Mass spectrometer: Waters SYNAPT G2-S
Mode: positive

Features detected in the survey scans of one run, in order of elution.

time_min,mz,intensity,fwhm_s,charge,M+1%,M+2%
1.11,210.034,1.0e3,5,-,-,-
1.11,211.018,7.6e2,16,-,-,-
1.11,260.113,5.8e2,9,-,-,-
1.11,118.087,3.9e2,9,-,-,-
1.13,108.045,3.7e3,6,-,-,-
1.13,168.065,2.9e3,8,-,-,-
1.13,158.082,2.6e3,5,-,-,-
1.13,422.195,2.1e3,3,-,-,-
1.13,321.066,2.0e3,4,-,-,-
1.13,653.110,1.5e3,3,-,-,-
1.13,122.024,1.5e3,7,-,-,-
1.13,226.029,1.4e3,4,-,-,-
1.13,152.071,1.3e3,5,-,-,-
1.13,492.255,1.2e3,6,-,-,-
1.13,135.055,9.0e2,5,-,-,-
1.13,101.060,7.0e2,4,-,-,-
1.13,421.086,6.2e2,6,-,-,-
1.13,323.063,5.7e2,6,-,-,-
1.13,253.030,3.8e2,8,-,-,-
1.15,114.067,4.9e3,4,-,-,-
1.15,195.077,3.7e3,3,-,-,-
1.15,343.161,2.4e3,4,-,-,-
1.15,261.098,2.0e3,6,-,-,-
1.15,244.130,1.4e3,4,-,-,-
1.15,125.072,1.3e3,7,-,-,-
1.15,251.103,1.2e3,3,-,-,-
1.15,456.711,9.6e2,3,-,-,-
1.15,121.019,6.0e2,12,-,-,-
1.15,208.981,4.9e2,15,-,-,-
1.15,104.009,4.8e2,13,-,-,-
1.16,271.140,3.7e3,6,-,-,-
1.16,230.114,2.7e3,4,-,-,-
1.16,222.076,2.2e3,4,-,-,-
1.16,116.977,2.1e3,22,-,-,-
1.16,152.089,2.1e3,3,-,-,-
1.16,210.075,1.9e3,5,-,-,-
1.16,143.082,1.6e3,5,-,-,-
1.16,198.124,1.5e3,8,-,-,-
1.16,222.961,1.2e3,19,-,-,-
1.16,250.956,8.1e2,13,-,-,-
1.16,188.050,6.8e2,5,-,-,-
1.16,198.982,6.7e2,5,-,-,-
1.16,248.914,6.0e2,18,-,-,-
1.16,167.118,5.0e2,6,-,-,-
1.16,146.082,4.7e2,6,-,-,-
1.16,129.014,4.6e2,5,-,-,-
1.16,462.195,4.4e2,9,-,-,-
1.18,145.050,5.1e3,8,-,-,-
1.18,148.040,5.0e3,4,-,-,-
1.18,359.038,3.3e3,4,-,-,-
1.18,327.090,2.7e3,5,-,-,-
1.18,323.184,1.5e3,5,-,-,-
1.18,345.040,1.4e3,5,-,-,-
1.18,257.024,1.4e3,5,-,-,-
1.18,241.029,1.2e3,5,-,-,-
1.18,167.032,1.1e3,6,-,-,-
1.18,164.036,9.9e2,11,-,-,-
1.18,194.966,9.9e2,15,-,-,-
1.18,321.082,7.5e2,9,-,-,-
1.18,438.110,7.3e2,6,-,-,-
1.18,106.992,6.9e2,16,-,-,-
1.18,278.066,6.2e2,8,-,-,-
1.18,317.045,5.8e2,5,-,-,-
1.18,176.956,5.6e2,9,-,-,-
1.18,207.986,4.7e2,7,-,-,-
1.18,361.036,4.7e2,9,-,-,-
1.18,273.096,4.5e2,6,-,-,-
1.18,304.044,3.9e2,7,-,-,-
1.20,160.097,6.3e3,3,-,-,-
1.20,157.098,5.8e3,5,-,-,-
1.20,258.134,4.9e3,9,-,-,-
1.20,175.108,4.8e3,4,-,-,-
1.20,199.108,4.5e3,4,-,-,-
1.20,182.079,4.4e3,3,-,-,-
1.20,230.139,3.4e3,8,1,18,-
1.20,382.150,3.4e3,5,-,-,-
1.20,146.060,2.3e3,3,-,-,-
1.20,130.008,2.2e3,28,-,-,-
1.20,233.114,2.1e3,6,-,-,-
1.20,131.004,1.8e3,31,-,-,-
1.20,204.951,1.6e3,18,-,-,-
1.20,224.129,1.6e3,4,-,-,-
1.20,375.115,1.4e3,5,-,-,-
1.20,230.061,1.2e3,4,-,-,-
1.20,241.079,1.1e3,6,-,-,-
1.20,261.083,1.1e3,6,-,-,-
1.20,243.072,1.0e3,3,-,-,-
1.20,166.959,9.9e2,13,-,-,-
1.20,302.067,9.5e2,5,-,-,-
1.20,242.025,7.4e2,8,-,-,-
1.20,243.145,7.2e2,3,-,-,-
1.20,183.078,6.3e2,5,-,-,-
1.20,170.988,4.7e2,5,-,-,-
1.20,405.074,4.4e2,5,-,-,-
1.20,176.073,4.2e2,6,-,-,-
1.20,126.022,4.0e2,10,-,-,-
1.21,209.129,6.9e3,3,-,-,-
1.21,152.057,3.3e3,3,-,-,-
1.21,215.139,2.7e3,6,-,-,-
1.21,294.155,2.1e3,15,1,25,-
